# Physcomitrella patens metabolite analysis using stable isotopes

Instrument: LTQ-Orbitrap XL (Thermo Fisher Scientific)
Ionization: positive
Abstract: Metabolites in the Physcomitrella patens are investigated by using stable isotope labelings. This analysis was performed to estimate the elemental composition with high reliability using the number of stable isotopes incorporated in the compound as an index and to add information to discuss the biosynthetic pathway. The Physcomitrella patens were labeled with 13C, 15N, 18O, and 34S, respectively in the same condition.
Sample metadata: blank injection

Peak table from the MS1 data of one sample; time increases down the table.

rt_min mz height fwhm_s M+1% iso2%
44.74 836.537 4.1e3 53 - -
44.78 528.353 7.6e3 165 - -
44.78 674.447 6.7e3 96 - -
44.78 600.374 6.5e3 24 - -
44.78 644.437 6.3e3 69 - -
44.78 694.401 5.4e3 35 - -
44.78 636.359 5.3e3 93 - -
44.78 702.442 5.3e3 27 - -
44.78 556.348 5.2e3 21 - -
44.78 447.278 5.1e3 21 - -
44.78 680.385 5.0e3 35 - -
44.78 458.384 4.5e3 29 - -
44.82 385.295 9.1e3 24 - -
44.82 383.243 5.0e3 45 - -
44.82 672.432 4.3e3 48 - -
44.82 253.216 3.9e3 32 - -
44.87 385.259 5.3e3 27 - -
44.91 112.018 1.2e4 318 - -
44.91 215.128 9.1e3 847 - -
44.91 638.411 7.3e3 43 - -
44.91 563.362 7.1e3 40 - -
44.91 664.390 7.0e3 532 - -
44.91 269.248 6.1e3 64 - -
44.91 530.296 5.9e3 139 - -
44.91 355.284 5.6e3 24 - -
44.91 521.315 5.6e3 24 - -
44.91 528.317 5.4e3 27 - -
44.91 139.988 5.3e3 51 - -
44.91 188.624 5.1e3 69 - -
44.91 330.191 5.1e3 99 - -
44.91 674.484 5.1e3 48 - -
44.91 479.305 5.0e3 27 - -
44.91 304.212 5.0e3 51 - -
44.91 748.448 4.9e3 32 - -
44.91 328.212 4.9e3 56 - -
44.96 400.342 7.4e3 72 - -
44.96 678.406 6.0e3 144 - -
44.96 688.427 5.8e3 40 - -
44.96 648.359 5.5e3 24 - -
44.96 418.316 5.3e3 147 - -
44.96 539.146 5.2e3 75 - -
44.96 197.154 5.2e3 35 - -
44.96 315.180 5.1e3 24 - -
44.96 345.191 4.7e3 43 - -
44.96 631.191 4.4e3 32 - -
45.00 618.348 5.8e3 112 - -
45.00 720.453 5.5e3 35 - -
45.00 476.249 5.4e3 45 - -
45.00 624.359 5.0e3 75 - -
45.00 369.264 4.6e3 21 - -
45.00 200.972 4.5e3 21 - -
45.00 690.479 4.1e3 21 - -
45.04 464.137 5.9e3 21 - -
45.09 584.204 4.7e3 53 - -
45.13 440.358 7.2e3 19 - -
45.13 494.333 4.6e3 19 - -
45.22 622.343 5.8e3 160 - -
45.22 324.202 5.6e3 83 - -
45.22 648.432 4.8e3 11 - -
45.27 416.337 9.7e3 265 - -
45.27 329.268 7.3e3 24 - -
45.27 253.216 7.0e3 13 - -
45.27 644.400 6.0e3 59 - -
45.27 720.416 5.2e3 43 - -
45.31 269.138 4.0e3 21 - -
45.31 432.223 3.9e3 27 - -
45.36 311.258 6.4e3 13 - -
45.36 632.437 6.1e3 133 - -
45.36 174.957 4.8e3 24 - -
45.36 542.333 4.8e3 11 - -
45.40 664.463 9.3e3 11 - -
45.45 614.390 7.1e3 48 - -
45.45 544.312 6.0e3 144 - -
45.45 309.206 5.4e3 29 - -
45.45 672.432 5.1e3 59 - -
45.45 505.320 5.0e3 37 - -
45.45 290.160 4.9e3 21 - -
45.45 245.115 4.8e3 24 - -
45.45 706.401 4.7e3 27 - -
45.45 285.221 4.1e3 19 - -
45.49 296.258 9.4e3 27 - -
45.49 590.317 5.6e3 32 - -
45.49 644.473 5.4e3 27 - -
45.49 512.307 5.3e3 99 - -
45.49 346.259 4.9e3 117 - -
45.49 610.380 4.5e3 24 - -
45.54 312.230 1.3e4 13 - -
45.54 279.232 1.3e4 122 - -
45.54 398.327 1.2e4 32 - -
45.54 354.932 1.0e4 364 - -
45.54 706.437 6.6e3 266 - -
45.54 572.343 6.6e3 83 - -
45.54 851.252 6.0e3 37 - -
45.54 476.358 5.7e3 109 - -
45.54 403.233 5.4e3 35 - -
45.54 556.384 5.4e3 32 - -
45.54 343.212 5.1e3 53 - -
45.54 704.458 5.0e3 56 - -
45.54 688.427 4.9e3 59 - -
45.54 188.632 4.8e3 75 - -
